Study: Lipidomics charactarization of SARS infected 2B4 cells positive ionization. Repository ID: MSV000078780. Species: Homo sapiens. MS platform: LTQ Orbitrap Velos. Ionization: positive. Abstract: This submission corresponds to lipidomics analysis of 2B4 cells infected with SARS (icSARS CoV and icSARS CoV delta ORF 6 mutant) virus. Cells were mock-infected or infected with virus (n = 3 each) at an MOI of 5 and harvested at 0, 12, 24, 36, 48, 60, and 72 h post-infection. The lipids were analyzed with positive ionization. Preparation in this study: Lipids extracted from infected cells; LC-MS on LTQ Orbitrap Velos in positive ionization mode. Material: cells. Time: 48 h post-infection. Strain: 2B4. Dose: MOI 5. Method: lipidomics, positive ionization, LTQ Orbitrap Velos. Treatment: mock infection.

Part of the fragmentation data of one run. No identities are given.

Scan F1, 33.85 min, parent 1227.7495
(520.530,32)
(732.499,18)
(752.611,17)
(753.671,19)
(844.747,42)
(900.716,24)
(930.490,27)
(968.685,21)
(986.688,15)
(990.721,21)
(1006.771,50)
(1008.557,24)
(1024.682,64)
(1042.594,29)
(1080.812,18)
(1154.929,15)
(1164.762,19)
(1209.867,100)

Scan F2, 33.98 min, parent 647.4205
(479.234,11)
(535.296,77)
(591.359,100)
(647.422,65)

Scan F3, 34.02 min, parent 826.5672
(102.055,3)
(132.138,100)
(184.073,63)
(222.013,6)
(341.304,14)
(627.534,8)
(643.467,3)

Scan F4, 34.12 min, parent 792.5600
(184.040,14)
(605.652,14)
(606.651,19)
(607.646,100)
(651.621,4)
(774.654,4)

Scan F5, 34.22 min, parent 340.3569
(81.079,12)
(95.097,13)
(97.088,12)
(111.099,10)
(121.086,14)
(135.069,14)
(149.077,11)
(163.154,9)
(247.256,26)
(248.254,9)
(265.277,49)
(266.301,23)
(283.197,15)
(284.185,18)
(304.341,37)
(305.323,11)
(322.334,100)
(323.322,20)

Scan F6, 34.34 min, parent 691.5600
(184.073,100)
(185.077,30)
(186.077,14)

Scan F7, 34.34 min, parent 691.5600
(184.015,100)
(185.010,34)
(186.028,14)
(673.593,22)

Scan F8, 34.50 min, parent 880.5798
(183.995,30)
(538.558,8)
(556.571,100)
(579.685,5)
(580.588,4)
(581.689,3)
(606.582,4)
(607.584,5)
(621.572,4)
(681.708,3)
(695.605,4)
(697.642,3)
(718.652,11)
(793.582,6)
(820.705,4)
(821.630,20)
(862.641,13)

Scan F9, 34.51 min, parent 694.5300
(184.073,100)
(185.077,28)
(186.078,13)

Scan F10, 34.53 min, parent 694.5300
(184.015,100)
(185.000,33)
(186.012,14)
(336.225,9)
(359.310,5)
(570.509,5)
(638.378,8)
(676.513,6)

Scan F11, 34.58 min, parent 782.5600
(184.010,100)
(184.970,19)
(185.963,6)
(641.566,10)
(723.589,6)
(764.524,3)

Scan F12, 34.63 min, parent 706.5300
(184.020,100)
(185.005,25)
(186.043,11)

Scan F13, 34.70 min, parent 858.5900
(184.027,100)
(184.993,19)
(282.979,4)
(673.580,11)
(771.579,6)
(840.773,5)
(841.683,4)

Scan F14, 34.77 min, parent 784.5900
(184.004,100)
(184.904,4)
(341.313,3)
(464.352,3)
(482.452,4)
(599.503,5)
(643.574,32)
(723.546,10)
(725.511,8)
(766.586,20)

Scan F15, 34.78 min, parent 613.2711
(239.186,47)
(269.281,4)
(327.277,29)
(339.988,15)
(358.142,3)
(488.531,4)
(489.522,3)
(501.268,8)
(556.560,6)
(557.379,64)
(594.708,10)
(596.134,100)
(597.058,3)

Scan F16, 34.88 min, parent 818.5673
(184.030,84)
(522.381,4)
(523.386,7)
(619.680,4)
(633.632,100)
(635.574,3)
(759.491,18)
(800.769,6)

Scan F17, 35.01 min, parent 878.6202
(109.076,5)
(146.981,14)
(154.037,4)
(172.021,5)
(184.073,100)
(203.941,4)
(219.030,5)
(263.983,4)
(311.072,4)
(566.006,5)
(577.516,10)
(603.957,4)
(605.548,9)
(619.935,5)
(695.499,35)
(756.733,4)
(864.599,5)

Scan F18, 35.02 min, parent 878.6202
(184.030,3)
(518.618,4)
(536.522,33)
(551.567,4)
(554.561,5)
(577.568,32)
(578.558,7)
(579.617,34)
(604.680,5)
(605.678,32)
(693.696,3)
(695.653,11)
(698.674,3)
(742.690,4)
(819.547,50)
(860.679,100)
(861.773,7)
(878.608,3)

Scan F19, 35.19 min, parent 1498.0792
(718.579,82)
(732.581,11)
(780.617,100)
(794.607,11)
(806.700,6)
(901.699,5)
(963.801,5)
(1439.245,5)

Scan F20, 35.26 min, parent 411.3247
(95.085,22)
(108.050,16)
(123.051,21)
(134.085,21)
(213.032,21)
(265.238,18)
(271.342,19)
(317.667,19)
(327.079,45)
(340.233,49)
(355.258,91)
(369.126,39)
(396.299,100)

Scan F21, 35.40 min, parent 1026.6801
(520.614,7)
(521.659,13)
(522.557,7)
(540.634,12)
(684.435,3)
(702.680,4)
(821.235,4)
(845.805,3)
(846.901,12)
(864.732,6)
(1006.759,4)
(1008.806,100)
(1017.023,5)

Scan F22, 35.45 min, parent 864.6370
(111.053,5)
(184.073,100)
(185.081,5)
(221.029,5)
(270.015,5)
(284.294,17)
(340.076,5)
(372.115,5)
(437.994,5)
(474.414,4)
(522.524,58)
(526.883,5)
(534.756,5)
(564.252,6)
(576.225,5)
(764.521,6)

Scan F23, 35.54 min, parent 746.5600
(184.034,100)
(185.008,22)
(186.027,9)
(359.344,5)
(386.230,8)
(388.273,22)
(605.602,6)
(728.544,6)

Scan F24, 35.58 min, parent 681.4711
(183.976,5)
(199.007,4)
(251.159,4)
(259.085,5)
(263.206,5)
(277.132,4)
(393.299,5)
(411.319,6)
(501.504,11)
(543.371,33)
(545.420,22)
(557.468,23)
(561.400,52)
(597.389,7)
(607.459,8)
(624.454,6)
(625.406,43)
(663.494,100)

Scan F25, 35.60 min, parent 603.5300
(135.039,7)
(149.116,9)
(163.137,7)
(165.184,6)
(245.167,7)
(247.201,20)
(263.188,16)
(265.192,100)
(266.154,7)
(267.250,10)
(319.248,23)
(321.280,25)
(339.261,9)
(341.266,52)
(529.507,26)
(547.473,37)
(548.267,5)
(585.482,19)

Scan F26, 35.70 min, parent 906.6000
(283.155,24)
(546.430,27)
(604.742,21)
(605.751,31)
(606.594,25)
(607.680,26)
(645.599,42)
(646.518,100)
(698.633,18)
(707.693,19)
(750.462,19)
(770.776,26)
(819.535,33)
(821.520,20)
(846.656,32)
(847.541,40)
(848.544,27)
(888.629,78)

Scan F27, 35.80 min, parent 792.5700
(184.048,24)
(605.612,14)
(606.643,18)
(607.619,100)
(651.618,12)
(733.544,3)
(774.674,7)

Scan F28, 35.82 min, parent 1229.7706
(305.204,8)
(366.176,36)
(522.634,15)
(540.705,94)
(702.675,16)
(756.744,11)
(864.785,24)
(875.344,9)
(908.436,8)
(930.321,8)
(932.551,13)
(933.710,8)
(1025.483,10)
(1026.845,100)
(1068.026,8)
(1120.290,18)
(1143.850,11)
(1211.922,37)

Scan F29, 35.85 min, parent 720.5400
(184.037,100)
(185.036,28)
(186.057,11)
(238.221,4)
(336.229,78)
(359.362,3)
(362.244,9)
(364.267,6)
(385.300,41)
(579.528,3)
(702.563,19)

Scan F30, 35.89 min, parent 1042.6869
(538.565,22)
(556.574,100)
(718.735,15)
(880.759,27)
(1024.833,5)

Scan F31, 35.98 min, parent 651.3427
(184.007,6)
(193.041,5)
(277.240,4)
(295.230,44)
(321.972,19)
(341.262,7)
(357.079,3)
(459.376,3)
(539.330,8)
(594.427,4)
(595.374,100)
(632.608,4)
(634.198,50)

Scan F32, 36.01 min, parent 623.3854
(455.198,14)
(511.261,100)
(567.323,40)
(623.385,5)

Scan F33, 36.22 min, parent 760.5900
(184.032,100)
(185.031,3)
(575.539,8)
(606.597,14)
(619.516,28)
(701.531,4)
(717.492,24)

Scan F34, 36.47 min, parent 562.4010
(163.211,6)
(270.217,36)
(278.194,6)
(279.296,6)
(280.283,7)
(319.171,10)
(324.369,8)
(325.317,13)
(390.311,6)
(408.462,6)
(440.466,6)
(475.204,8)
(506.300,45)
(518.426,7)
(526.521,7)
(544.482,100)
(545.527,27)
(553.918,7)

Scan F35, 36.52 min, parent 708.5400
(125.000,4)
(184.073,100)
(185.077,26)
(186.078,11)

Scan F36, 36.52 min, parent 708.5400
(184.020,100)
(185.014,30)
(185.997,13)
(350.218,33)
(359.244,12)
(652.458,17)
(690.546,7)

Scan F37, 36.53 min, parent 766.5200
(184.025,23)
(623.533,10)
(624.581,12)
(625.530,100)
(626.157,4)
(707.492,12)

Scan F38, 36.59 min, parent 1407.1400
(703.628,100)
(704.642,92)
(717.756,4)
(718.739,4)
(886.680,52)
(887.681,66)

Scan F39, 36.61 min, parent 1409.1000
(703.616,66)
(704.604,6)
(705.618,6)
(706.587,76)
(720.690,6)
(887.786,4)
(888.817,5)
(889.681,100)

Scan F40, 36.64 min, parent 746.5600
(184.009,100)
(184.979,25)
(186.002,9)
(359.230,6)
(362.217,54)
(385.261,23)
(386.215,4)
(388.249,22)
(605.560,9)
(687.436,4)
(728.575,13)

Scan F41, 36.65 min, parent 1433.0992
(703.631,59)
(717.719,4)
(730.579,74)
(744.628,12)
(913.640,100)

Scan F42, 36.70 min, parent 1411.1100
(703.637,35)
(704.638,65)
(705.677,34)
(706.632,47)
(707.635,79)
(708.608,45)
(720.625,6)
(721.639,7)
(722.730,5)
(889.645,44)
(890.688,100)
(891.677,78)

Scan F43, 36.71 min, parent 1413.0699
(706.583,99)
(707.603,100)
(708.653,4)
(720.660,13)
(721.618,11)
(889.664,5)
(890.662,8)
(892.701,3)
(1354.089,6)

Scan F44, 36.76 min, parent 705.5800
(184.073,100)
(185.077,29)
(186.077,11)

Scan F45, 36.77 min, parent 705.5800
(184.013,100)
(184.998,32)
(186.007,13)
(687.605,23)

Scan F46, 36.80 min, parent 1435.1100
(703.624,62)
(704.544,6)
(730.563,5)
(731.623,6)
(732.599,82)
(746.642,7)
(914.777,8)
(915.678,100)

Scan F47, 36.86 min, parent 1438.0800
(706.557,87)
(720.666,13)
(731.579,3)
(732.603,100)
(733.610,6)
(734.619,5)
(735.655,3)
(746.700,11)
(889.768,5)
(915.765,7)
(916.721,5)
(917.657,7)
(918.727,5)
(1379.103,7)

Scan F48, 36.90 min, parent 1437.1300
(703.626,42)
(704.612,61)
(705.714,38)
(706.569,24)
(707.594,16)
(719.789,4)
(730.576,22)
(731.538,16)
(732.570,46)
(733.577,96)
(734.572,54)
(746.703,5)
(747.736,6)
(748.692,6)
(915.682,41)
(916.673,100)
(917.644,82)
(1378.044,7)

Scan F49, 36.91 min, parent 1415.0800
(706.581,42)
(707.592,89)
(708.595,100)
(709.593,40)
(720.631,5)
(721.603,13)
(722.661,14)
(723.694,8)
(890.748,4)
(891.769,7)
(892.673,4)
(1356.158,6)

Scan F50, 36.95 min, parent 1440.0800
(706.577,60)
(707.585,92)
(708.593,51)
(720.647,7)
(721.638,14)
(722.675,8)
(732.595,65)
(733.617,100)
(734.620,70)
(746.593,8)
(747.682,13)
(748.635,9)
(889.688,4)
(890.740,7)
(916.784,6)
(917.776,5)
(1381.107,13)

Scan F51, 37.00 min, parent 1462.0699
(704.686,8)
(705.724,4)
(706.621,76)
(720.651,11)
(730.690,11)
(732.715,11)
(756.654,100)
(757.668,6)
(758.721,6)
(759.778,5)
(770.640,14)
(889.790,4)
(939.644,3)
(941.859,10)
(942.839,8)
(1403.135,5)

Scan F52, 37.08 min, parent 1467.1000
(703.601,39)
(706.659,9)
(707.581,9)
(708.592,6)
(732.625,43)
(733.691,100)
(734.592,97)
(735.669,43)
(747.631,16)
(748.672,12)
(760.676,15)
(761.679,21)
(764.690,61)
(778.757,5)
(916.734,5)
(917.732,4)
(947.754,63)
(1408.228,8)

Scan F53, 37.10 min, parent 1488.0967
(704.594,4)
(706.686,72)
(707.639,9)
(708.663,5)
(720.610,13)
(732.629,40)
(746.656,4)
(756.601,40)
(770.667,4)
(781.669,12)
(782.630,100)
(784.808,4)
(796.620,15)
(889.688,6)
(965.766,8)
(967.464,6)
(968.837,5)
(1429.195,8)

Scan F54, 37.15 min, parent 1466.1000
(706.657,4)
(707.612,3)
(732.620,58)
(733.621,100)
(734.620,60)
(746.631,8)
(747.630,11)
(748.717,8)
(760.631,7)
(916.681,5)
(917.706,4)
(1407.120,7)

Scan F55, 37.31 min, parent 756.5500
(184.011,100)
(572.502,11)
(573.490,7)
(695.567,6)
(696.513,64)
(697.513,43)

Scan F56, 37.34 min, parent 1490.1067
(732.588,88)
(733.541,3)
(746.612,12)
(757.694,5)
(758.614,100)
(772.711,15)
(784.691,3)
(915.706,6)
(941.706,6)
(1431.118,6)

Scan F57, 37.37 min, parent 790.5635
(184.049,29)
(605.598,100)
(606.267,4)
(649.570,12)

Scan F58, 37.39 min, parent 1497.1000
(706.654,6)
(732.624,97)
(733.630,81)
(746.613,13)
(747.642,10)
(764.619,95)
(765.610,100)
(778.682,14)
(779.753,12)
(790.628,7)
(791.632,8)
(794.729,5)
(915.782,5)
(916.771,8)
(947.763,4)
(948.790,6)
(977.849,5)
(1438.241,14)

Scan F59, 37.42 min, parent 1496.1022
(706.602,5)
(732.606,88)
(746.629,12)
(764.631,100)
(778.708,13)
(790.663,7)
(915.694,5)
(947.768,5)
(1437.228,6)

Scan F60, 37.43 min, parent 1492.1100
(732.646,68)
(733.631,88)
(734.643,47)
(746.660,7)
(747.724,11)
(748.597,7)
(758.647,52)
(759.666,100)
(760.646,74)
(772.649,8)
(773.724,12)
(774.660,10)
(916.703,4)
(917.776,4)
(942.842,5)
(943.842,5)
(1433.310,11)
